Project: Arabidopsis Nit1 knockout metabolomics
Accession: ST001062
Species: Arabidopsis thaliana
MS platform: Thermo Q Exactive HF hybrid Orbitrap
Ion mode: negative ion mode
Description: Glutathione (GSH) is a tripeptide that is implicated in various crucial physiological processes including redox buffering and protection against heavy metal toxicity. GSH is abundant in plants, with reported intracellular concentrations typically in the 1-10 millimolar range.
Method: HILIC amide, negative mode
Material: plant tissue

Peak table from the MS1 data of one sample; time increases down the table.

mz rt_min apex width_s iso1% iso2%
362.0654 6.64 2.7e5 2 - -
188.0922 6.64 2.6e5 4 - -
288.9082 6.64 2.3e5 3 - -
92.9268 6.64 3.7e6 3 - -
164.8353 6.64 3.7e6 6 - -
343.0672 6.64 3.6e6 2 16 -
94.9238 6.64 2.7e6 3 - -
85.0282 6.64 1.8e6 2 4 -
182.0313 6.64 1.3e6 4 - -
535.1464 6.64 1.0e6 3 24 -
149.0234 6.64 9.0e5 4 - -
115.0024 6.64 8.9e5 5 14 -
110.8978 6.64 8.8e5 4 - -
84.7678 6.64 6.7e5 4 - -
227.0094 6.64 6.4e5 5 - -
230.9973 6.64 5.5e5 4 - -
176.0743 6.64 5.3e5 3 - -
190.0349 6.64 5.1e5 3 - -
208.0373 6.64 5.1e5 4 - -
96.9209 6.64 4.9e5 4 - -
249.0550 6.64 3.4e5 2 - -
216.9933 6.64 3.3e5 6 - -
84.7694 6.64 3.3e5 5 - -
212.9268 6.64 3.1e5 3 - -
181.0170 6.64 3.1e5 4 - -
216.0510 6.64 3.0e5 4 - -
353.1720 6.64 2.9e5 3 - -
168.8354 6.64 2.8e5 5 - -
231.0639 6.64 2.7e5 2 - -
321.0617 6.64 2.7e5 4 - -
247.0042 6.64 2.7e5 4 - -
301.1307 6.64 2.7e5 2 - -
158.0450 6.64 2.4e5 7 - -
463.0494 6.64 2.3e5 2 - -
89.0232 6.65 1.7e6 2 - -
117.0182 6.65 1.4e6 2 - -
513.0890 6.65 1.2e6 3 - -
221.0301 6.65 8.5e5 2 - -
149.0446 6.65 5.2e5 2 - -
144.0292 6.65 4.7e5 6 - -
775.1874 6.65 4.3e5 2 - -
341.0882 6.65 3.8e5 2 - -
109.0283 6.65 3.5e5 2 - -
183.0292 6.65 3.1e5 2 - -
166.8323 6.65 2.5e5 7 - -
259.8163 6.66 9.0e5 3 - -
155.8647 6.66 7.5e5 8 - -
317.1244 6.66 5.7e5 4 11 -
172.8417 6.66 2.4e5 4 - -
321.0384 6.67 2.0e6 3 14 39
91.0026 6.67 1.6e6 4 - -
201.8016 6.67 1.2e6 6 - -
419.1101 6.67 9.7e5 3 25 -
207.8363 6.67 7.7e5 2 - -
208.0645 6.67 7.6e5 3 - -
151.0602 6.67 6.8e5 3 - -
531.0997 6.67 6.1e5 2 - -
193.8150 6.67 6.0e5 5 - -
507.0996 6.67 3.8e5 1 - -
197.0661 6.67 3.7e5 3 - -
119.9459 6.67 2.8e5 4 - -
187.8604 6.67 2.8e5 3 - -
261.8926 6.67 2.5e5 3 - -
255.0189 6.67 2.4e5 5 - -
209.8335 6.67 2.3e5 3 - -
477.0890 6.67 2.7e6 3 23 -
625.1421 6.67 7.1e5 2 28 -
108.0206 6.67 5.6e5 2 - -
231.9315 6.67 5.5e5 3 - -
71.2651 6.67 5.0e5 3 - -
181.8368 6.67 3.4e5 2 - -
179.8397 6.67 3.1e5 2 - -
343.0205 6.67 3.0e5 2 - -
71.2663 6.67 2.7e5 3 - -
213.0782 6.67 2.5e5 7 - -
459.0787 6.68 3.8e5 3 18 -
152.0104 6.68 2.9e5 3 - -
593.1137 6.68 2.6e5 2 - -
494.1342 6.68 2.6e5 2 - -
348.0575 6.69 3.2e6 3 13 3
445.9036 6.69 5.9e5 3 15 89
609.0877 6.69 3.9e5 2 - -
384.9873 6.69 2.8e5 2 - -
386.0134 6.70 1.0e6 2 11 -
358.9945 6.70 8.0e5 2 - -
100.9324 6.70 5.5e5 3 - -
370.0394 6.70 4.9e5 3 - -
360.9917 6.70 3.2e5 2 - -
146.9650 6.70 2.3e5 4 - -
141.0659 6.71 1.7e6 1 19 -
133.0496 6.71 1.7e6 3 5 -
128.9584 6.71 9.8e5 1 - -
135.9199 6.71 3.9e5 2 - -
162.9391 6.71 3.9e5 2 - -
142.9976 6.71 1.8e6 2 6 -
369.0231 6.71 7.6e5 2 12 -
118.9296 6.71 5.4e5 2 - -
219.0143 6.72 6.1e5 6 8 -
145.9488 6.72 4.3e5 2 - -
233.0778 6.74 6.9e5 3 8 -
